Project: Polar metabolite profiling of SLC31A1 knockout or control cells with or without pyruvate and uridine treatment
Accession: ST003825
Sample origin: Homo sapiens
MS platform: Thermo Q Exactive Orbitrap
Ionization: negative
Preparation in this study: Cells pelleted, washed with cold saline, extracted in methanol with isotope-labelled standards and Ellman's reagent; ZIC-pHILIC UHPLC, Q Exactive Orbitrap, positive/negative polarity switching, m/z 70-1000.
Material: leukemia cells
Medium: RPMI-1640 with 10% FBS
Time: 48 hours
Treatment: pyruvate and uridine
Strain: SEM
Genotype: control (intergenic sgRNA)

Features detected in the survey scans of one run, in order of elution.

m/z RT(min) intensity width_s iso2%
345.028 7.71 1.3e5 14 -
96.009 7.71 1.3e5 9 -
382.052 7.71 1.1e5 6 -
115.076 7.71 9.7e4 11 -
176.028 7.71 9.6e4 21 -
200.986 7.71 9.3e4 6 -
185.112 7.71 8.3e4 6 -
319.067 7.73 4.4e5 24 -
417.068 7.73 8.2e4 17 -
142.999 7.74 1.5e6 14 -
111.009 7.74 1.1e6 19 -
353.009 7.74 9.3e5 10 -
160.992 7.74 9.2e5 17 -
389.073 7.74 6.4e5 27 -
223.046 7.74 3.2e5 18 -
349.015 7.74 2.9e5 12 -
356.056 7.74 2.8e5 12 -
258.023 7.74 1.8e5 9 -
305.024 7.74 1.7e5 9 -
402.992 7.74 1.7e5 11 -
212.002 7.74 1.5e5 12 -
361.058 7.74 1.4e5 11 -
459.099 7.74 1.2e5 22 -
145.051 7.74 1.2e5 42 -
363.057 7.74 1.1e5 8 -
130.981 7.74 1.0e5 9 -
205.035 7.74 1.0e5 11 -
204.052 7.74 1.0e5 6 -
372.079 7.74 1.0e5 15 -
130.051 7.74 9.3e4 9 -
199.170 7.74 8.9e4 6 -
309.019 7.74 8.5e4 6 -
234.034 7.74 8.2e4 6 -
309.051 7.74 7.6e4 6 -
262.018 7.76 2.2e5 12 -
96.970 7.76 1.4e6 8 -
133.014 7.76 4.8e5 48 -
425.094 7.76 2.0e5 22 -
143.108 7.76 1.6e5 11 -
395.064 7.76 1.3e5 14 -
128.983 7.76 1.2e5 9 -
82.030 7.76 7.6e4 9 -
266.999 7.78 1.5e5 11 -
267.072 7.79 2.3e5 12 -
328.014 7.79 9.1e4 11 -
247.063 7.81 1.5e5 9 -
355.052 7.81 1.5e6 21 -
291.053 7.81 7.2e5 9 -
219.176 7.81 2.4e5 48 -
290.057 7.81 1.9e5 6 -
322.999 7.81 1.4e5 12 -
161.036 7.81 1.4e5 9 -
137.024 7.81 1.3e5 11 -
397.063 7.81 1.3e5 10 -
231.032 7.81 1.1e5 7 -
378.014 7.81 9.3e4 4 -
404.085 7.81 8.7e4 18 -
413.095 7.81 8.5e4 12 -
369.014 7.83 1.6e6 9 4
366.073 7.83 5.9e5 6 -
446.991 7.83 5.6e5 7 10
283.067 7.83 2.2e5 21 -
352.057 7.83 1.1e5 15 -
365.013 7.84 1.6e5 13 -
201.982 7.84 1.0e5 7 -
395.045 7.84 7.9e4 10 -
136.033 7.86 1.2e6 11 -
71.014 7.86 7.8e5 17 -
211.001 7.86 3.4e5 13 -
167.021 7.86 3.4e5 10 -
515.035 7.86 3.2e5 9 -
143.035 7.86 1.6e5 6 -
513.058 7.86 8.6e4 7 -
399.096 7.86 8.3e4 6 -
280.983 7.86 7.8e4 4 -
343.068 7.86 7.5e4 9 -
349.039 7.89 1.4e6 13 -
201.052 7.89 7.4e5 10 -
220.983 7.89 2.6e5 6 -
353.036 7.89 1.9e5 4 -
365.084 7.89 1.3e5 6 -
374.113 7.89 1.0e5 4 -
251.997 7.89 7.9e4 4 -
340.079 7.91 1.6e5 12 -
247.027 7.91 1.1e5 7 -
336.062 7.91 1.4e6 9 -
185.009 7.91 1.2e6 16 -
103.000 7.91 5.8e5 7 -
105.008 7.91 5.7e5 15 -
338.078 7.91 5.3e5 7 -
103.007 7.91 4.7e5 9 -
377.073 7.91 2.7e5 13 -
487.040 7.91 2.6e5 9 -
371.029 7.91 2.4e5 6 -
369.085 7.91 2.0e5 13 -
394.009 7.91 1.9e5 4 -
441.089 7.91 1.9e5 19 -
332.071 7.91 1.7e5 4 -
293.069 7.91 1.5e5 9 -
368.089 7.91 1.4e5 4 -
